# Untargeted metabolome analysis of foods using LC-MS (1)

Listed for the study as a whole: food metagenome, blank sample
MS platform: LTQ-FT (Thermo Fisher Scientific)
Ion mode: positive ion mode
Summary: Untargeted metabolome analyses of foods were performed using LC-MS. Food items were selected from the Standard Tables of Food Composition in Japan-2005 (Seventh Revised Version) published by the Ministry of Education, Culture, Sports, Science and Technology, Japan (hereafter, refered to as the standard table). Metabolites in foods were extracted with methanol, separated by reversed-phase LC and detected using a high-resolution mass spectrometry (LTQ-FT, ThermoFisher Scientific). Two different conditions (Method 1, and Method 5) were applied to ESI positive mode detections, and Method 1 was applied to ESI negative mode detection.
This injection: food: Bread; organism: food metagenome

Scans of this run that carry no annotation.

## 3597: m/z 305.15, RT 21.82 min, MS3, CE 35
|mz|rel_int|
|-----|-----|
|143.058|0.045|
|245.163|1.000|
|275.003|0.056|
|287.123|0.167|

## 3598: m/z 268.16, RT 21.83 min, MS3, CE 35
|mz|rel_int|
|-----|-----|
|212.067|1.000|
|252.127|0.058|

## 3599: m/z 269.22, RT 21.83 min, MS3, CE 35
|mz|rel_int|
|-----|-----|
|212.204|0.343|
|213.068|1.000|
|253.104|0.074|

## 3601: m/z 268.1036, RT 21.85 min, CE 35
|mz|rel_int|
|-----|-----|
|135.941|0.550|
|151.937|1.000|

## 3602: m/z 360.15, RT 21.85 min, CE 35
|mz|rel_int|
|-----|-----|
|162.846|0.043|
|325.077|1.000|
|342.041|0.130|
|342.934|0.102|

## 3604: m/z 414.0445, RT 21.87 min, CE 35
|mz|rel_int|
|-----|-----|
|293.957|0.156|
|301.241|0.058|
|324.111|1.000|
|395.808|0.221|

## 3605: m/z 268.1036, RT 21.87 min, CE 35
|mz|rel_int|
|-----|-----|
|136.009|0.409|
|136.991|0.766|
|151.996|0.503|
|153.008|1.000|
|251.027|0.218|

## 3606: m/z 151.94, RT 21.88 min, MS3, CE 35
|mz|rel_int|
|-----|-----|
|109.971|0.082|
|135.113|1.000|

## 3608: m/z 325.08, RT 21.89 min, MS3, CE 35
|mz|rel_int|
|-----|-----|
|109.017|0.046|
|126.548|0.076|
|144.886|0.993|
|162.177|0.102|
|162.899|0.778|
|199.094|0.076|
|253.875|0.140|
|271.039|0.570|
|288.728|1.000|

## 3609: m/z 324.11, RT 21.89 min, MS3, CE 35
|mz|rel_int|
|-----|-----|
|212.080|0.059|
|228.123|0.075|
|229.631|0.074|
|233.938|1.000|
|239.948|0.083|
|245.528|0.076|
|252.012|0.160|
|257.576|0.120|
|263.960|0.071|
|270.176|0.100|
|288.009|0.989|
|306.043|0.474|

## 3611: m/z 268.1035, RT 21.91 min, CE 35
|mz|rel_int|
|-----|-----|
|135.998|0.475|
|151.989|1.000|

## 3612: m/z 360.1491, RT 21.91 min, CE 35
|mz|rel_int|
|-----|-----|
|324.884|1.000|
|342.272|0.088|
|343.032|0.083|

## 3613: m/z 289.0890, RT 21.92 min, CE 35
|mz|rel_int|
|-----|-----|
|143.911|0.050|
|145.107|0.074|
|171.079|0.163|
|189.106|1.000|
|207.951|0.113|
|213.056|0.069|
|235.029|0.048|
|242.005|0.047|
|243.107|0.075|
|245.010|0.054|
|253.075|0.104|
|271.010|0.931|
|271.933|0.104|
|280.184|0.349|

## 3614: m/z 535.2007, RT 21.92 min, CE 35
|mz|rel_int|
|-----|-----|
|267.991|1.000|
|389.004|0.049|
|444.723|0.103|
|517.253|0.041|

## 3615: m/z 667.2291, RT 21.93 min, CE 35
|mz|rel_int|
|-----|-----|
|342.446|0.269|
|487.248|1.000|
|630.870|0.156|
|648.298|0.188|

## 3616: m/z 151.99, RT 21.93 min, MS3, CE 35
|mz|rel_int|
|-----|-----|
|67.472|0.230|
|109.199|0.351|
|109.962|0.483|
|135.085|1.000|

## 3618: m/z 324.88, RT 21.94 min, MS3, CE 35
|mz|rel_int|
|-----|-----|
|126.719|0.071|
|144.856|0.125|
|162.879|1.000|
|204.247|0.047|
|270.982|0.751|
|288.801|0.806|

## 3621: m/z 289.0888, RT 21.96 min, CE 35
|mz|rel_int|
|-----|-----|
|171.116|0.273|
|189.047|0.950|
|199.017|0.107|
|202.056|0.066|
|208.032|0.179|
|214.034|0.158|
|215.015|0.140|
|227.219|0.045|
|240.804|0.052|
|246.883|0.045|
|252.804|0.083|
|271.118|1.000|
|272.210|0.189|
|280.025|0.804|

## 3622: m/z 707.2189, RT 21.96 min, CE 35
|mz|rel_int|
|-----|-----|
|347.099|0.047|
|365.230|1.000|
|671.243|0.050|

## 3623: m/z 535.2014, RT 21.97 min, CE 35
|mz|rel_int|
|-----|-----|
|152.007|0.179|
|254.224|0.044|
|268.033|1.000|
|355.189|0.053|
|435.324|0.110|
|447.060|0.058|
|514.222|0.070|
|515.015|0.105|
|517.055|0.240|
|522.707|0.121|

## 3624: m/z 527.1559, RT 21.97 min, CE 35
|mz|rel_int|
|-----|-----|
|347.147|0.302|
|365.157|1.000|
|467.208|0.171|
|468.374|0.044|
|509.371|0.078|

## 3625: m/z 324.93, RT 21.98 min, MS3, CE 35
|mz|rel_int|
|-----|-----|
|127.159|0.252|
|144.949|1.000|
|162.802|0.812|
|180.811|0.077|
|265.273|0.208|
|271.107|0.452|
|288.943|0.486|

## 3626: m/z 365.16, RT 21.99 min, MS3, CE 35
|mz|rel_int|
|-----|-----|
|184.949|1.000|
|203.079|0.475|
|275.530|0.108|
|305.134|0.877|

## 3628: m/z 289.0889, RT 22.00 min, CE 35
|mz|rel_int|
|-----|-----|
|127.069|0.048|
|170.979|0.157|
|189.101|1.000|
|208.109|0.070|
|209.207|0.045|
|214.998|0.172|
|224.783|0.045|
|252.969|0.099|
|259.018|0.043|
|271.054|0.599|
|280.179|0.380|

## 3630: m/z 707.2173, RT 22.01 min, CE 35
|mz|rel_int|
|-----|-----|
|365.221|1.000|
|441.132|0.075|
|526.880|0.058|
|545.172|0.047|

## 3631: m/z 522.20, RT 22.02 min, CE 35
|mz|rel_int|
|-----|-----|
|196.107|0.060|
|254.210|0.206|
|254.887|0.068|
|304.924|0.047|
|306.790|0.047|
|324.896|0.456|
|342.204|0.117|
|433.186|0.048|
|444.174|0.048|
|447.337|0.088|
|476.091|0.048|
|486.706|1.000|
|504.322|0.307|
|504.928|0.278|

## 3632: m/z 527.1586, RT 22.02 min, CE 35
|mz|rel_int|
|-----|-----|
|347.200|0.377|
|365.197|1.000|
|365.906|0.041|
|407.288|0.068|
|467.268|0.179|
|509.224|0.060|

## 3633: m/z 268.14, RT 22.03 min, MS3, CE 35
|mz|rel_int|
|-----|-----|
|212.051|1.000|
|252.195|0.063|

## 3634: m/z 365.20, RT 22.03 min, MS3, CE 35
|mz|rel_int|
|-----|-----|
|185.020|0.520|
|203.109|1.000|
|275.308|0.655|
|305.324|0.328|
|347.278|0.632|

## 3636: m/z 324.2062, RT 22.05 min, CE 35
|mz|rel_int|
|-----|-----|
|268.172|1.000|
